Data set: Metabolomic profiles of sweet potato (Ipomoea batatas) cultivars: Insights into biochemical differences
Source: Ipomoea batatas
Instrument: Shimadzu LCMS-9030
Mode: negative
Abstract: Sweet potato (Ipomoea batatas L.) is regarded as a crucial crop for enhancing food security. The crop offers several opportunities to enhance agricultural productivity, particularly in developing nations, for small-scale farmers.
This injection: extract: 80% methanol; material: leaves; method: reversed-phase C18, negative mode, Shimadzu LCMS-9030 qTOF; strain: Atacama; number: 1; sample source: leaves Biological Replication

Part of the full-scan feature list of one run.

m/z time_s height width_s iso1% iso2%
430.5312 254 1.8e3 5 59 -
521.1455 254 1.7e3 6 - -
383.0788 254 1.6e3 5 - -
557.1901 254 1.3e3 4 - -
898.2547 254 1.2e3 6 - -
459.2605 255 4.2e3 8 30 -
423.1684 255 1.8e3 5 - -
467.2137 255 4.2e3 5 28 -
369.1228 255 3.2e3 5 22 -
943.2354 255 1.1e3 2 - -
386.0969 255 2.6e3 5 - -
496.1159 255 2.5e3 7 58 -
659.2386 255 1.9e3 6 - -
751.1897 255 1.6e3 5 53 -
595.2782 255 2.2e3 9 - -
531.2258 255 1.7e3 5 - -
746.2772 255 1.4e3 6 - -
897.2511 256 1.8e3 6 - -
417.0661 256 1.5e3 8 - -
797.2681 256 1.5e3 5 - -
883.1761 256 1.1e3 5 - -
733.2927 256 1.1e3 9 - -
969.1795 256 4.4e3 4 59 28
289.1085 256 3.6e3 5 - -
656.1352 256 1.8e3 5 - -
501.2347 256 1.7e3 5 - -
625.1452 256 1.6e3 1 - -
532.1195 256 1.6e3 9 - -
511.2557 256 1.4e3 5 - -
617.2859 256 1.4e3 4 - -
275.1136 256 1.3e3 4 - -
511.1758 256 1.3e3 6 - -
557.2610 256 1.1e3 5 - -
641.2488 256 1.4e3 9 - -
706.1496 256 1.3e3 12 - -
531.5736 256 1.2e3 4 - -
828.2513 256 1.1e3 3 - -
745.2735 256 3.0e3 6 - -
649.3084 256 1.3e3 9 - -
559.1821 256 1.3e3 3 - -
701.2833 256 1.1e3 6 - -
767.1841 256 1.1e3 6 - -
655.1320 257 4.8e3 5 - -
547.2194 257 4.3e3 5 33 -
421.2086 257 2.9e3 4 - -
398.1316 257 2.4e3 5 - -
554.1106 257 2.2e3 5 - -
495.1078 257 1.8e3 8 71 -
559.1855 257 1.3e3 3 - -
734.3037 257 1.1e3 7 - -
495.1914 257 4.2e3 15 33 -
827.2465 257 1.9e3 5 - -
351.0522 257 1.3e3 9 - -
661.2539 257 1.3e3 10 - -
335.1173 257 1.1e3 7 - -
357.0984 257 2.1e3 4 - -
609.1511 257 1.6e3 2 - -
603.3015 257 1.5e3 6 - -
615.2699 257 1.4e3 6 - -
661.2466 257 1.2e3 3 - -
887.2058 257 3.1e3 9 - -
745.1694 257 2.4e3 6 - -
313.1152 257 1.9e3 5 - -
876.3395 257 1.8e3 8 46 -
517.2665 257 1.7e3 8 - -
841.2639 257 1.4e3 4 - -
569.2244 257 1.3e3 10 - -
411.1776 257 1.3e3 5 - -
775.2849 257 1.3e3 6 53 -
547.1054 257 1.1e3 5 - -
530.1763 258 4.3e3 5 30 -
577.2669 258 3.2e3 4 26 -
531.0727 258 2.5e3 4 49 -
446.2483 258 2.3e3 7 - -
566.1397 258 1.9e3 5 - -
887.3381 258 1.5e3 6 - -
423.1746 258 1.4e3 3 - -
617.2769 258 1.1e3 2 - -
135.0447 258 3.8e3 10 - -
312.1206 258 3.6e3 5 - -
441.0836 258 2.9e3 4 - -
464.2586 258 2.2e3 9 - -
991.3256 258 1.7e3 4 - -
551.1162 258 1.4e3 3 - -
595.1416 258 1.2e3 3 - -
554.6134 258 1.2e3 6 - -
773.1754 258 1.2e3 4 - -
757.1791 258 1.1e3 7 - -
563.1113 258 1.1e3 3 - -
533.2403 258 4.1e3 5 32 -
857.3254 258 3.6e3 5 46 33
873.3212 258 2.8e3 5 54 -
888.2100 258 1.6e3 7 - -
553.2294 258 1.4e3 5 - -
546.2062 258 1.2e3 5 - -
563.3064 258 1.2e3 5 - -
575.1671 258 4.4e3 4 19 -
439.0654 258 4.0e3 6 30 -
457.2447 258 2.5e3 7 - -
581.2649 258 2.2e3 6 36 -
483.0645 258 2.0e3 9 - -
538.1049 258 1.1e3 9 - -
589.1933 258 4.8e3 4 39 -
597.2208 258 2.9e3 4 - -
625.1417 258 1.9e3 2 - -
867.1921 258 1.1e3 7 - -
992.3288 258 1.1e3 3 63 -
621.2516 259 4.5e3 7 - -
875.3353 259 3.5e3 8 - -
901.2127 259 1.3e3 8 - -
825.1697 259 1.1e3 7 - -
649.8399 259 1.1e3 3 - -
545.2033 259 3.5e3 4 - -
789.3320 259 1.6e3 4 - -
904.6700 259 1.1e3 3 - -
291.0909 259 2.5e3 5 - -
589.3237 259 2.2e3 4 - -
747.2850 259 1.4e3 6 - -
598.2235 259 1.3e3 6 - -
843.3100 259 1.3e3 5 - -
355.0882 259 1.3e3 9 - -
637.3731 259 1.2e3 3 125 -
787.3189 259 1.2e3 4 - -
485.0762 259 1.2e3 5 - -
721.1376 259 2.8e3 3 42 -
765.1461 259 2.4e3 5 53 -
453.2237 259 1.8e3 5 - -
725.1726 259 1.8e3 8 - -
689.8184 259 1.8e3 5 53 -
931.2355 259 1.7e3 4 - -
751.0993 259 1.6e3 4 45 -
952.6797 259 1.6e3 4 97 -
951.2932 259 1.5e3 3 - -
709.3944 259 1.5e3 3 77 -
999.2589 259 1.5e3 2 - -
512.6022 259 1.3e3 6 - -
543.1148 259 1.3e3 8 - -
534.0958 259 1.2e3 7 - -
954.1909 259 1.2e3 3 - -
622.2177 260 1.8e3 4 - -
570.2374 260 1.7e3 6 - -
467.0754 260 1.7e3 9 - -
908.3089 260 1.6e3 3 - -
622.2568 260 1.3e3 5 - -
773.0829 260 1.1e3 3 - -
900.2090 260 2.7e3 10 - -
505.2298 260 2.4e3 8 - -
493.0782 260 2.0e3 4 31 -
571.2363 260 2.0e3 6 - -
903.6670 260 2.0e3 3 - -
942.6449 260 2.0e3 3 - -
557.2008 260 1.8e3 5 - -
467.1948 260 1.6e3 4 - -
744.2619 260 1.6e3 4 - -
533.1264 260 1.6e3 9 - -
391.1979 260 1.2e3 6 - -
909.1901 260 1.1e3 9 - -
393.1226 260 1.1e3 6 - -
455.2267 260 1.1e3 8 - -
577.2320 260 1.1e3 5 - -
696.8268 260 4.5e3 4 67 -
511.1830 260 3.4e3 5 35 -
325.0718 260 2.7e3 4 - -
512.1002 260 2.7e3 4 - -
314.9776 260 2.2e3 4 - -
699.2681 260 1.5e3 4 - -
753.1499 260 1.3e3 3 - -
803.2790 260 1.2e3 4 - -
433.2085 260 4.6e3 6 36 -
895.1415 260 4.1e3 5 52 22
621.2207 260 3.6e3 4 - -
299.0563 260 3.0e3 6 22 -
907.3052 260 2.9e3 3 - -
305.0685 260 2.7e3 9 - -
689.3169 260 2.4e3 4 - -
841.2005 260 2.3e3 12 - -
376.2065 260 1.8e3 4 - -
209.1182 260 1.7e3 4 - -
711.3597 260 1.6e3 5 - -
497.9498 260 1.6e3 9 - -
649.3350 260 1.6e3 3 - -
959.2291 260 1.3e3 4 - -
723.1502 260 1.1e3 3 - -
523.1851 260 1.1e3 10 - -
469.1669 261 4.6e3 7 - -
915.2411 261 2.7e3 3 48 -
531.2819 261 2.2e3 4 - -
439.1523 261 1.8e3 4 - -
967.2330 261 1.2e3 9 - -
743.2583 261 3.1e3 5 - -
673.2883 261 1.7e3 6 45 -
571.2249 261 1.7e3 4 - -
447.0004 261 1.5e3 6 - -
722.1410 261 1.2e3 3 - -
533.2054 261 2.5e3 12 - -
711.2673 261 2.4e3 6 - -
709.3447 261 2.0e3 8 51 -
371.1379 261 2.0e3 4 - -
999.2325 261 1.8e3 1 - -
387.2025 261 1.6e3 5 - -
903.2405 261 1.5e3 7 - -
457.1710 261 1.2e3 10 - -
899.2056 261 5.0e3 10 - -
983.1941 261 3.1e3 3 51 -
490.2806 261 2.2e3 6 - -
803.0918 261 1.9e3 4 60 -
565.2359 261 1.8e3 5 - -
453.1129 261 1.8e3 1 - -
660.0855 261 1.1e3 6 - -
498.9467 261 1.9e3 11 - -
791.0908 261 1.2e3 2 - -
759.0819 261 1.2e3 3 - -
989.2415 262 4.6e3 5 50 28
842.2033 262 1.6e3 10 - -
409.6599 262 1.5e3 2 - -
921.2148 262 1.5e3 4 - -
624.1150 262 1.4e3 2 - -
408.9277 262 1.4e3 3 - -
410.3557 262 1.3e3 6 - -
470.1694 262 1.2e3 7 - -
915.1469 262 1.2e3 5 - -
712.2708 262 1.1e3 6 - -
330.0007 262 1.2e3 2 - -
903.1102 262 1.2e3 4 - -
409.4511 262 2.6e3 4 - -
669.2762 262 1.5e3 7 - -
662.0815 262 1.1e3 4 - -
271.0249 262 3.3e3 6 - -
811.0278 262 2.9e3 4 41 31
313.9337 262 2.6e3 2 - -
827.0223 262 2.3e3 6 - -
410.4713 262 1.4e3 7 - -
410.4245 262 1.2e3 7 - -
410.5579 262 1.1e3 6 - -
763.1198 263 4.0e3 6 40 22
941.1484 263 1.7e3 5 51 -
911.2673 263 1.3e3 7 - -
417.2139 263 1.3e3 7 - -
913.2814 263 1.6e3 6 - -
410.3303 263 1.5e3 6 - -
410.5260 263 1.3e3 6 - -
475.1528 263 2.5e3 7 - -
969.2996 263 2.1e3 5 57 -
410.2551 263 1.5e3 5 - -
410.3749 263 1.4e3 5 72 -
687.2334 263 1.2e3 8 - -
451.1624 263 1.1e3 7 - -
716.3031 263 3.6e3 6 40 -
885.1856 263 2.5e3 6 55 54
947.1349 263 1.8e3 8 - -
410.8092 263 1.1e3 6 - -
928.1574 264 1.8e3 6 - -
410.4981 264 1.3e3 7 - -
298.9421 264 1.2e3 3 - -
407.1748 264 1.1e3 5 - -
409.5006 264 2.1e3 4 - -
281.1065 264 1.8e3 6 - -
330.0065 264 1.6e3 2 - -
409.3491 264 1.3e3 3 104 -
410.2298 264 1.2e3 6 - -
543.1625 264 1.7e3 5 - -
498.9939 264 1.7e3 8 - -
577.1333 264 1.6e3 8 49 -
409.5488 264 1.6e3 3 - -
410.3995 264 1.5e3 5 44 -
466.9831 264 1.4e3 7 - -
727.2616 264 1.2e3 7 - -
409.7774 264 1.1e3 3 - -
410.4474 264 1.5e3 6 - -
409.5246 264 1.4e3 5 - -
410.3034 265 1.2e3 6 - -
462.2435 265 2.4e3 5 - -
409.3165 265 1.4e3 2 - -
508.9486 265 2.8e3 7 - -
383.0757 265 2.3e3 7 - -
489.2689 265 1.9e3 5 - -
447.1302 265 1.4e3 4 - -
409.6321 265 1.3e3 3 - -
499.2196 265 1.2e3 5 - -
622.2958 265 2.1e3 8 - -
913.1324 265 1.6e3 4 58 -
493.2240 266 2.7e3 2 - -
667.2886 266 2.2e3 7 - -
455.2299 266 2.0e3 6 - -
469.2296 266 1.3e3 5 - -
479.0123 266 1.2e3 7 - -
501.2345 266 1.2e3 5 - -
380.9934 266 2.2e3 11 - -
478.0148 266 2.1e3 8 - -
341.0673 266 2.0e3 5 - -
664.2706 266 1.6e3 16 - -
793.2408 266 1.1e3 5 - -
451.2110 266 1.9e3 6 32 -
619.2780 267 1.4e3 11 - -
413.0347 267 1.1e3 3 - -
399.1796 267 2.2e3 6 - -
379.0616 267 1.8e3 5 - -
629.1920 267 1.1e3 7 - -
493.2120 267 2.1e3 6 - -
413.2191 267 1.2e3 6 - -
897.1905 267 1.2e3 11 - -
575.1349 267 1.2e3 2 - -
663.2668 267 4.1e3 16 - -
579.2828 267 3.6e3 6 34 -
503.1003 267 1.2e3 6 - -
673.1211 267 3.2e3 6 40 24
757.2741 267 2.8e3 4 48 -
477.1807 267 2.1e3 7 - -
713.2836 267 1.5e3 5 48 -
574.2551 267 1.4e3 5 - -
789.3005 267 1.1e3 6 - -
549.2354 268 4.4e3 8 35 -
401.0885 268 1.8e3 5 - -
425.1283 268 2.8e3 5 - -
383.1174 268 1.3e3 5 - -
476.2229 268 3.8e3 5 - -
469.1180 268 2.9e3 5 29 -
625.1411 268 1.3e3 8 - -
601.2689 268 1.1e3 4 - -
573.2577 269 3.1e3 6 - -
493.3010 269 2.4e3 5 - -
523.2767 269 4.8e3 5 33 -
369.1687 269 4.1e3 6 22 -
729.2785 269 2.8e3 5 - -
541.1911 269 1.5e3 4 - -
413.0882 269 4.6e3 5 24 -
575.1249 269 1.4e3 5 53 -
357.0616 269 2.5e3 4 - -
685.2881 269 1.9e3 6 51 -
313.9710 269 1.5e3 2 - -
567.2578 269 1.3e3 9 - -
395.1387 270 3.5e3 8 - -
436.1419 270 2.4e3 5 - -
730.2813 270 1.4e3 6 50 -
219.0506 270 1.1e3 2 - -
487.6128 270 1.4e3 6 57 -
477.2257 270 1.2e3 5 - -
221.1181 270 1.2e3 5 - -
713.4756 270 1.2e3 8 - -
337.1331 270 2.3e3 5 - -
225.1497 270 1.4e3 4 - -
481.0927 271 2.4e3 6 29 -
871.4560 271 2.2e3 5 55 -
512.9616 271 2.0e3 22 - -
459.2603 271 1.5e3 5 - -
553.2273 271 2.0e3 8 - -
509.9580 271 1.3e3 6 - -
423.0681 271 3.1e3 4 - -
511.9650 271 2.8e3 22 - -
427.2338 271 1.4e3 13 - -
571.2364 271 1.1e3 4 - -
509.2378 271 1.1e3 6 - -
361.1871 271 3.0e3 7 - -
631.2065 271 1.7e3 6 - -
627.2603 271 1.1e3 6 - -
594.2307 272 2.1e3 7 - -
453.0831 272 1.7e3 6 - -
518.1274 272 1.3e3 10 - -
443.2292 272 2.3e3 8 32 -
435.2152 272 1.7e3 8 - -
441.2500 272 1.5e3 7 - -
449.2763 272 3.6e3 5 27 -
419.2292 272 3.3e3 5 28 -
491.2869 272 2.8e3 5 - -
537.1995 272 1.9e3 4 - -
453.2249 272 1.7e3 4 - -
407.1391 272 1.4e3 5 - -
593.2250 272 4.7e3 7 - -
579.1518 272 1.6e3 6 - -
448.0895 272 1.4e3 5 - -
293.1065 273 2.2e3 6 - -
713.3621 273 1.9e3 6 - -
453.2277 273 1.7e3 3 43 -
372.1418 273 1.2e3 5 - -
535.2770 273 1.4e3 5 - -
486.2434 273 1.2e3 6 - -
463.2554 273 5.0e3 5 - -
505.1130 273 1.8e3 6 - -
919.4426 274 1.2e3 3 - -
227.1289 274 3.4e3 4 17 -
393.0751 274 2.2e3 4 23 45
381.1595 274 2.1e3 5 - -
457.1752 274 1.2e3 7 - -
493.1757 274 1.2e3 9 - -
193.0870 274 1.5e3 4 - -
485.2399 274 3.9e3 9 - -
415.1040 274 1.7e3 7 34 -
395.2055 274 1.1e3 5 - -
600.2967 275 1.9e3 3 54 -
237.9782 275 1.1e3 7 - -
383.1387 275 2.7e3 5 - -
209.0948 275 1.9e3 9 - -
543.3181 276 1.5e3 4 - -
587.3086 276 1.4e3 6 45 -
929.1627 276 1.2e3 5 51 -
489.9841 276 1.3e3 7 - -
589.3238 276 3.0e3 6 35 -
512.9367 276 1.8e3 8 - -
590.9524 277 1.6e3 11 - -
423.4147 277 1.4e3 1 - -
